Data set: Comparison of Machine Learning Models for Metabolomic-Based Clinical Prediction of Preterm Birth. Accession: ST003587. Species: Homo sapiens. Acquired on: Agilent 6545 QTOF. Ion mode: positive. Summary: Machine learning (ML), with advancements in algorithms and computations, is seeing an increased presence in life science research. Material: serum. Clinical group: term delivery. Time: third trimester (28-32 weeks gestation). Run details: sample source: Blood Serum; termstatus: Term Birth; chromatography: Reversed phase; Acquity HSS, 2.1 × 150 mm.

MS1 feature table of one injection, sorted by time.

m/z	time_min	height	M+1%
483.777	4.87	7.9e2	-
749.448	4.87	6.2e2	72
809.973	4.87	6.1e2	98
229.104	4.88	4.0e3	10
98.044	4.88	1.1e3	-
942.547	4.88	8.1e2	-
271.060	4.88	7.0e2	-
200.060	4.88	6.2e2	-
257.102	4.88	5.9e2	-
687.418	4.88	5.8e2	-
372.225	4.89	1.3e3	28
601.351	4.89	6.0e2	-
153.055	4.89	2.4e3	-
140.107	4.89	1.8e3	-
809.474	4.89	7.7e2	-
997.078	4.89	7.0e2	91
315.134	4.89	6.6e2	-
650.734	4.89	5.3e2	-
162.089	4.90	1.1e3	-
865.006	4.90	6.0e2	111
527.817	4.90	9.7e2	-
539.313	4.91	1.0e3	-
167.107	4.91	9.6e2	-
517.328	4.91	9.5e2	-
543.313	4.91	5.8e2	-
233.079	4.91	3.4e3	11
594.344	4.91	1.5e3	61
703.413	4.91	1.4e3	47
956.558	4.91	5.4e2	-
705.413	4.92	1.7e3	-
899.533	4.92	1.6e3	-
182.088	4.92	6.1e2	-
638.885	4.92	5.7e2	-
199.094	4.93	3.8e3	-
649.877	4.93	1.3e3	102
528.319	4.93	6.8e2	35
844.491	4.93	6.7e2	-
948.552	4.93	5.8e2	-
595.346	4.93	5.2e2	-
221.079	4.93	1.7e3	-
572.360	4.93	1.1e3	-
657.368	4.94	1.3e3	37
199.131	4.94	8.3e2	-
639.387	4.94	6.9e2	-
860.512	4.94	5.5e2	-
340.178	4.94	1.3e3	38
627.894	4.95	8.6e2	76
803.481	4.95	6.1e2	-
131.002	4.95	5.4e2	-
169.086	4.95	2.0e3	-
583.351	4.95	8.1e2	65
238.144	4.95	7.8e2	-
435.219	4.95	7.4e2	-
976.574	4.95	6.5e2	-
124.534	4.95	6.1e2	-
178.086	4.95	6.0e2	-
490.321	4.96	2.8e3	21
109.064	4.96	2.1e3	-
329.156	4.96	1.6e3	-
636.371	4.96	9.5e2	-
750.453	4.96	5.9e2	-
913.545	4.96	5.5e2	-
288.033	4.96	1.3e3	-
566.330	4.96	6.3e2	-
345.188	4.96	5.7e2	-
921.040	4.96	5.6e2	89
466.269	4.96	5.2e2	-
183.101	4.97	8.3e2	-
738.960	4.97	5.1e2	98
265.104	4.98	1.3e3	-
210.111	4.98	9.0e2	-
121.088	4.98	8.0e2	-
572.862	4.98	7.3e2	-
706.415	4.98	6.8e2	-
465.266	4.98	2.4e3	-
359.166	4.98	8.3e2	-
140.596	4.98	7.3e2	-
920.540	4.99	6.9e2	-
165.089	4.99	1.7e3	-
814.482	4.99	1.0e3	-
802.480	4.99	7.7e2	-
747.440	4.99	7.4e2	-
712.419	4.99	5.4e2	82
683.427	5.00	7.3e2	82
207.099	5.00	2.2e3	-
271.115	5.00	1.7e3	-
816.481	5.00	1.7e3	54
196.095	5.00	9.3e2	-
694.418	5.00	6.5e2	83
705.912	5.01	1.1e3	-
281.099	5.01	1.0e3	-
873.015	5.01	8.0e2	-
231.122	5.01	5.6e2	-
739.458	5.01	5.3e2	-
175.073	5.02	9.8e2	-
372.225	5.02	9.6e2	-
691.413	5.02	9.5e2	-
815.485	5.02	5.2e2	-
109.101	5.03	3.7e3	-
872.516	5.03	1.6e3	-
